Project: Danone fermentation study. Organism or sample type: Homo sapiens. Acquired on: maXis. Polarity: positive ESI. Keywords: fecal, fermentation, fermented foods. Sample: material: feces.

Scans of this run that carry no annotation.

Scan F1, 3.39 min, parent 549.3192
89.0582: 25, 133.0871: 33, 144.0741: 28, 210.1249: 25, 233.0786: 113, 337.1046: 1000, 338.1060: 213, 339.1078: 39, 343.1639: 32, 353.2127: 23, 365.1335: 22, 407.2610: 25, 521.1249: 24, 526.9922: 48

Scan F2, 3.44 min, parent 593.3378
89.0605: 239, 133.0852: 262, 177.1117: 118, 210.1165: 87, 221.1365: 75, 343.1648: 157, 344.1750: 107, 345.1825: 402, 346.1856: 76, 468.2515: 232, 469.2518: 105, 470.2628: 95, 591.3152: 218, 593.3345: 1000

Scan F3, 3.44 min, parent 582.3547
89.0597: 508, 102.0676: 290, 133.0852: 724, 155.1003: 222, 177.1129: 1000, 180.1005: 157, 199.1260: 252, 221.1380: 379, 243.1485: 352, 267.1606: 270, 293.0846: 181, 295.1625: 164, 337.1022: 266, 579.3572: 345

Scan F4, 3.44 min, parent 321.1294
126.0933: 99, 137.0435: 74, 147.1158: 115, 148.1120: 111, 150.0897: 189, 159.1001: 106, 168.1008: 85, 196.0915: 104, 196.1302: 113, 226.2078: 76, 239.1359: 79, 296.7245: 83, 319.1649: 104, 321.1327: 1000

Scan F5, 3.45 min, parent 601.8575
84.0902: 384, 89.0621: 773, 105.0338: 308, 133.0855: 1000, 166.0861: 409, 177.1121: 358, 240.1580: 302, 251.0812: 302, 289.1055: 591, 320.1840: 365, 337.1043: 710, 593.3625: 503, 599.1406: 327, 599.8866: 358

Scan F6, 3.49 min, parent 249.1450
85.0639: 105, 102.9722: 118, 107.0832: 101, 131.0861: 95, 137.0582: 88, 173.0958: 98, 175.0764: 98, 177.0539: 98, 177.0898: 98, 197.0142: 127, 225.0951: 88, 225.1311: 101, 247.0934: 91, 249.1440: 1000

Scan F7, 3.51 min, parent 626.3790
89.0604: 842, 133.0847: 464, 199.1263: 633, 285.1561: 302, 301.1520: 310, 303.1360: 254, 303.1690: 246, 319.1595: 286, 344.1744: 222, 345.1769: 577, 468.2493: 1000, 593.3312: 991, 623.3463: 310, 624.3416: 318

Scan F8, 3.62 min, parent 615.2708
121.0647: 330, 138.0868: 267, 221.1074: 135, 253.0871: 151, 271.0988: 318, 305.0972: 176, 313.1119: 267, 337.1040: 251, 340.1112: 189, 423.2821: 141, 478.1890: 195, 613.2791: 160, 613.3570: 173, 615.2692: 1000

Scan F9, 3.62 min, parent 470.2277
89.0591: 107, 261.1129: 128, 285.1386: 107, 287.1361: 107, 299.1457: 110, 317.1522: 115, 345.1430: 1000, 346.1535: 170, 423.2079: 117, 467.2323: 149, 467.2603: 177, 468.2499: 332, 468.3441: 159, 470.2315: 566

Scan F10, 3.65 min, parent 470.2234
180.1038: 33, 211.0955: 40, 213.1009: 35, 213.1369: 51, 261.1089: 38, 269.1236: 30, 285.1245: 43, 317.1467: 65, 345.1450: 1000, 346.1496: 170, 413.1425: 33, 434.0887: 34, 467.2234: 31, 470.2303: 237

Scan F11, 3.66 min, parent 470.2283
123.0782: 44, 126.0901: 44, 155.0671: 54, 173.1359: 47, 175.1196: 47, 180.1007: 92, 209.1293: 60, 261.1088: 51, 287.2086: 56, 345.1443: 1000, 346.1481: 282, 414.3110: 55, 468.2654: 103, 470.2307: 600

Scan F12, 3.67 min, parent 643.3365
149.0596: 503, 152.0704: 200, 303.1707: 333, 304.1696: 203, 315.1289: 273, 329.1490: 267, 469.2509: 207, 500.1665: 183, 500.2358: 440, 518.2439: 207, 615.7963: 190, 625.3109: 177, 627.3464: 250, 643.3373: 1000

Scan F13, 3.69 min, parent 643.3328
303.1421: 297, 303.1702: 275, 331.1934: 169, 333.0966: 179, 335.1845: 307, 347.1580: 166, 357.1438: 323, 365.1714: 498, 482.2202: 284, 500.2419: 284, 518.2443: 479, 594.3185: 204, 625.3075: 249, 643.3335: 1000

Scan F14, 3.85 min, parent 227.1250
90.9745: 56, 121.0988: 104, 130.1218: 48, 149.0618: 217, 175.0623: 50, 180.1418: 50, 181.1333: 45, 181.9470: 78, 198.0751: 48, 204.9711: 86, 209.1492: 63, 211.0983: 61, 214.0841: 64, 227.1263: 1000

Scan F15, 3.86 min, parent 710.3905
118.0878: 119, 233.0971: 170, 315.1176: 131, 365.1328: 310, 393.1304: 119, 444.1875: 140, 447.2624: 119, 461.2282: 131, 469.2497: 119, 531.2502: 131, 583.2880: 119, 708.3807: 238, 708.4380: 137, 710.3927: 1000

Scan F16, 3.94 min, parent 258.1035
105.0344: 139, 106.0368: 85, 160.9924: 83, 163.0770: 212, 164.0810: 162, 179.0014: 325, 191.0637: 69, 197.0112: 521, 197.0869: 212, 198.0189: 78, 209.0670: 109, 215.0242: 629, 216.0228: 72, 258.1017: 1000

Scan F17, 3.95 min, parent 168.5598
89.0583: 93, 105.0334: 1000, 115.0068: 96, 126.9809: 66, 131.0087: 81, 133.0170: 134, 144.9828: 72, 148.9884: 63, 151.0287: 173, 157.0504: 284, 157.8019: 96, 160.9943: 72, 165.9752: 66, 166.0570: 313

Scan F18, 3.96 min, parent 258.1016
105.0335: 171, 117.0904: 45, 160.9907: 54, 163.0754: 208, 164.0784: 102, 179.0024: 158, 191.0593: 39, 197.0128: 308, 197.0829: 202, 206.0880: 146, 209.0688: 53, 215.0229: 550, 255.0531: 47, 258.1016: 1000

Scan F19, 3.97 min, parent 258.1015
105.0325: 194, 117.0894: 55, 160.9895: 49, 163.0775: 174, 164.0768: 106, 179.0020: 132, 191.0594: 62, 197.0120: 311, 197.0843: 182, 206.0882: 162, 209.0704: 67, 215.0224: 608, 240.1320: 55, 258.1015: 1000

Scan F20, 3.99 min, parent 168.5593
75.0279: 72, 84.0924: 84, 105.0316: 1000, 110.9736: 58, 112.9917: 150, 115.0082: 49, 130.9745: 49, 133.0173: 55, 149.0112: 75, 157.0511: 280, 166.0551: 723, 167.0158: 52

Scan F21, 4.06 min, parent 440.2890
99.0467: 97, 105.0324: 110, 166.0899: 142, 179.0270: 83, 184.0990: 89, 197.0105: 93, 227.0945: 107, 227.1375: 91, 258.1355: 93, 315.2085: 903, 316.2068: 197, 338.1757: 105, 438.1692: 136, 440.2873: 1000

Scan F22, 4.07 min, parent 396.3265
155.1095: 9, 206.1913: 15, 229.1897: 8, 245.1132: 7, 249.9798: 7, 254.2627: 10, 330.2465: 10, 337.1272: 8, 360.2242: 9, 377.1974: 7, 377.2886: 13, 378.2759: 9, 394.1667: 11, 396.3268: 1000

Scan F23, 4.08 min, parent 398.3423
396.3243: 136, 398.3418: 1000

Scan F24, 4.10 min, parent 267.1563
100.0633: 69, 106.0353: 59, 134.0630: 78, 143.0988: 58, 190.1250: 209, 204.1349: 59, 215.0242: 90, 228.1296: 76, 248.1204: 66, 248.1988: 495, 249.1042: 66, 249.2012: 136, 255.1454: 90, 267.1577: 1000

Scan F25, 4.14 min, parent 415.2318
97.1001: 113, 125.0967: 186, 149.0597: 169, 160.0803: 116, 181.0401: 111, 189.1109: 164, 227.1310: 204, 261.1089: 254, 339.2676: 131, 369.1980: 141, 387.2062: 106, 398.2307: 141, 413.3082: 186, 415.2358: 1000

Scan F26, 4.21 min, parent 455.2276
159.1192: 109, 171.1202: 122, 195.0520: 77, 271.2200: 90, 301.1518: 79, 304.1204: 77, 316.1633: 84, 351.1605: 105, 400.1594: 75, 436.2192: 73, 452.2591: 73, 452.3025: 81, 453.2580: 139, 455.2259: 1000

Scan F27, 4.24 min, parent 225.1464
83.0849: 61, 100.0460: 63, 105.0337: 77, 127.1084: 116, 133.0971: 57, 162.0417: 83, 176.0605: 85, 183.1434: 64, 190.9596: 55, 192.0980: 55, 193.0711: 64, 202.1076: 81, 203.9992: 55, 225.1446: 1000

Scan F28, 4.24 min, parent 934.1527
116.0693: 896, 136.0768: 373, 141.0922: 478, 155.0688: 336, 157.0939: 358, 187.1394: 381, 192.1003: 358, 219.1317: 343, 237.1240: 1000, 265.1197: 515, 352.9753: 351, 526.0758: 343, 673.7413: 358, 929.7484: 396

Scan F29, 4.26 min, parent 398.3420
396.3318: 6, 398.3415: 1000

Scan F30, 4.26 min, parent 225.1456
113.9653: 111, 140.0473: 89, 141.0236: 102, 143.0562: 99, 161.0637: 93, 171.1061: 111, 182.1525: 127, 188.1035: 139, 194.1022: 93, 202.1066: 167, 203.1097: 204, 206.1030: 102, 211.1021: 111, 225.1445: 1000

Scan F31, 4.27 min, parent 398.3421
398.3421: 1000

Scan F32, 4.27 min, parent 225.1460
120.0776: 56, 125.0602: 52, 131.0823: 44, 155.9714: 49, 158.0607: 47, 180.1173: 53, 181.0364: 52, 183.0337: 50, 202.1038: 50, 203.9673: 46, 207.1340: 81, 209.0358: 68, 219.1000: 49, 225.1458: 1000

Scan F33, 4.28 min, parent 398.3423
396.2011: 5, 396.3234: 9, 398.3424: 1000

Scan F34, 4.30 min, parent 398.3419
398.3419: 1000

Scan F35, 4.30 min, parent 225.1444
93.0716: 82, 95.0467: 87, 135.0811: 89, 139.1132: 134, 143.0592: 64, 146.0108: 70, 152.0617: 126, 169.1356: 66, 183.1188: 72, 190.1124: 64, 202.0974: 64, 211.1189: 148, 216.1251: 68, 225.1457: 1000

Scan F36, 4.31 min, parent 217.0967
85.0616: 72, 105.0310: 80, 120.9372: 61, 130.0869: 52, 157.0719: 52, 178.9987: 47, 193.9490: 55, 195.9321: 58, 195.9638: 55, 197.0128: 119, 197.1081: 135, 201.0453: 52, 215.0227: 113, 217.0986: 1000

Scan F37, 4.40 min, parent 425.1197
130.0672: 86, 131.0817: 84, 151.0740: 97, 189.1793: 110, 193.2095: 106, 209.1148: 89, 217.0910: 80, 277.6982: 86, 335.7559: 84, 365.1403: 91, 422.2578: 84, 423.2358: 168, 423.3318: 86, 425.1159: 1000

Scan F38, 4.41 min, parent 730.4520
295.1814: 44, 314.1892: 46, 329.1975: 64, 337.1024: 69, 343.1622: 47, 461.3301: 55, 479.2698: 47, 480.2835: 181, 481.2830: 55, 521.2565: 63, 547.3144: 57, 605.3687: 174, 606.3715: 132, 730.4534: 1000

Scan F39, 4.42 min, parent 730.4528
81.0292: 46, 83.0461: 39, 126.0926: 63, 219.0701: 31, 258.0336: 38, 313.1943: 110, 337.1112: 45, 479.2760: 42, 480.2805: 48, 481.2909: 34, 605.3597: 99, 606.3624: 39, 728.4476: 45, 730.4534: 1000

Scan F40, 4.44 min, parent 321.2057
105.0361: 76, 118.0646: 67, 120.0780: 74, 135.0879: 83, 145.1050: 85, 167.1532: 69, 224.1478: 89, 267.0182: 85, 290.1735: 94, 305.1714: 118, 319.1541: 87, 319.1989: 71, 319.2307: 78, 321.2037: 1000

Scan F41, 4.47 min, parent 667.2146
141.0708: 19, 145.0180: 19, 155.1081: 20, 295.1243: 19, 337.1039: 504, 338.1091: 88, 351.2188: 20, 353.0986: 1000, 354.1043: 214, 355.1111: 38, 645.5705: 21, 664.2712: 19, 665.3267: 22, 665.3781: 23

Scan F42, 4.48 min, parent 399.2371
125.0990: 529, 144.0591: 435, 178.9980: 424, 194.1132: 482, 197.0101: 435, 209.1113: 718, 217.0379: 459, 237.1592: 412, 288.2167: 471, 332.1507: 482, 359.1216: 424, 362.2385: 541, 397.2441: 894, 399.2343: 1000

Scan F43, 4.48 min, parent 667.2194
143.1058: 94, 155.0871: 77, 293.1617: 87, 337.1066: 729, 338.1099: 279, 353.0312: 112, 353.1006: 1000, 353.2250: 244, 354.0914: 171, 407.2522: 82, 481.6876: 98, 483.2583: 82, 585.6403: 82, 665.3574: 152

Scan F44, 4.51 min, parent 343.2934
105.0322: 130, 106.0388: 50, 135.1151: 44, 149.0609: 75, 163.0751: 858, 164.0766: 77, 165.0761: 36, 183.1687: 41, 215.1793: 51, 239.2475: 33, 240.1486: 34, 240.2333: 1000, 241.2351: 151, 343.2952: 120

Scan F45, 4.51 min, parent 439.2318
83.0363: 102, 149.0584: 141, 181.1101: 132, 217.1187: 157, 245.0880: 132, 270.1469: 111, 305.1688: 108, 328.1549: 126, 336.1863: 108, 357.2446: 132, 422.2988: 175, 437.2467: 178, 437.2894: 178, 439.2300: 1000

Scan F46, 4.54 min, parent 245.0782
128.1158: 51, 144.0983: 53, 166.1239: 66, 188.9269: 77, 196.1833: 60, 198.2217: 150, 200.9913: 75, 202.0951: 68, 209.1508: 55, 223.0262: 57, 229.1859: 53, 235.0739: 84, 242.1020: 53, 245.0803: 1000

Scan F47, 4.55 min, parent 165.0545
105.0357: 43, 106.0273: 28, 112.9644: 31, 121.0272: 366, 122.0299: 26, 123.0793: 29, 124.0874: 104, 143.9964: 33, 165.0522: 1000

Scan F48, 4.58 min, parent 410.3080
84.0533: 23, 145.1035: 18, 149.0595: 26, 157.0978: 20, 181.0873: 19, 183.0620: 18, 197.0148: 18, 222.1591: 18, 227.1030: 18, 294.2238: 48, 295.2260: 28, 309.1789: 31, 391.2753: 31, 410.3044: 1000

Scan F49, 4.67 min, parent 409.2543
143.1037: 425, 149.0577: 613, 155.0111: 400, 187.1486: 463, 207.0581: 400, 215.0233: 450, 225.0955: 463, 253.1632: 400, 304.1504: 438, 327.2650: 475, 353.1680: 450, 391.2625: 813, 393.2697: 538, 407.2451: 1000

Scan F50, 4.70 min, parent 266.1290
89.0246: 576, 114.0094: 398, 140.0042: 550, 154.0026: 407, 163.0053: 411, 173.0803: 377, 182.0350: 1000, 190.9219: 212, 191.0370: 455, 201.0427: 290, 208.9990: 251, 210.0644: 779, 219.0531: 727, 238.0990: 437

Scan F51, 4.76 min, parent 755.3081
159.0819: 71, 167.0855: 76, 169.1033: 113, 183.1165: 73, 195.1159: 138, 253.1590: 185, 365.1343: 272, 366.1409: 94, 455.2018: 76, 515.2166: 83, 516.2252: 89, 575.2418: 115, 695.2986: 218, 755.3158: 1000

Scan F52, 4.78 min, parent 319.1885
149.0543: 60, 151.0690: 45, 203.1059: 71, 213.1695: 62, 221.2088: 53, 257.1052: 63, 258.1246: 58, 269.1612: 54, 276.2299: 51, 299.2002: 69, 301.1358: 60, 306.1517: 54, 317.1990: 101, 319.1881: 1000

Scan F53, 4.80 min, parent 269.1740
81.0708: 195, 93.0749: 168, 105.0423: 191, 105.0691: 164, 107.0825: 218, 111.1131: 145, 117.0732: 150, 141.1294: 145, 159.1204: 250, 177.1259: 150, 198.9691: 168, 228.1442: 168, 251.1984: 141, 269.1750: 1000

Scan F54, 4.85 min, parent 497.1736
149.0935: 78, 165.0927: 63, 251.1464: 78, 261.1089: 206, 277.0665: 67, 339.2169: 85, 381.0948: 61, 402.7070: 70, 443.2124: 61, 463.3479: 70, 494.3303: 98, 495.3277: 89, 495.3819: 90, 497.1782: 1000

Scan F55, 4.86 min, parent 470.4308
181.1259: 23, 188.1777: 41, 261.1065: 55, 322.3080: 354, 323.3149: 90, 340.3222: 153, 341.3266: 74, 435.3982: 23, 452.4177: 189, 453.4223: 34, 455.3195: 24, 467.3199: 32, 468.2560: 22, 470.4301: 1000

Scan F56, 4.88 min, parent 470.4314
95.0850: 29, 159.1105: 19, 261.1084: 62, 322.3126: 247, 323.3154: 49, 336.3207: 22, 340.3210: 198, 341.3232: 95, 357.2765: 28, 435.3889: 31, 452.4220: 138, 453.4129: 30, 467.2638: 20, 470.4323: 1000

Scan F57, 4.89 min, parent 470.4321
121.8790: 30, 159.1195: 45, 171.1499: 47, 175.1459: 32, 233.0736: 43, 261.1165: 53, 322.3130: 185, 323.3189: 38, 340.3210: 185, 341.3271: 66, 425.1852: 29, 452.4195: 130, 453.4186: 30, 470.4300: 1000

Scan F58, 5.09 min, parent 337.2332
95.0860: 108, 147.0801: 58, 196.9768: 67, 204.0754: 60, 207.1346: 55, 235.1063: 62, 239.1919: 71, 267.1128: 85, 280.3102: 67, 286.6943: 56, 292.0209: 56, 309.2321: 55, 335.2226: 824, 337.2342: 1000

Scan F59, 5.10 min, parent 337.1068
94.0653: 7, 109.0880: 7, 149.0521: 6, 169.1121: 6, 171.1517: 6, 190.1722: 6, 215.0176: 6, 247.1692: 6, 264.1976: 6, 271.1684: 6, 312.0752: 7, 325.9283: 7, 335.2197: 235, 337.1040: 1000

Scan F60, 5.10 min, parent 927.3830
247.9316: 74, 305.1926: 55, 321.9254: 45, 678.9757: 77, 747.3115: 81, 790.9839: 74, 791.9877: 60, 867.3651: 195, 868.3668: 84, 922.9259: 51, 923.0125: 1000, 924.0186: 367, 925.0194: 53, 927.3801: 571
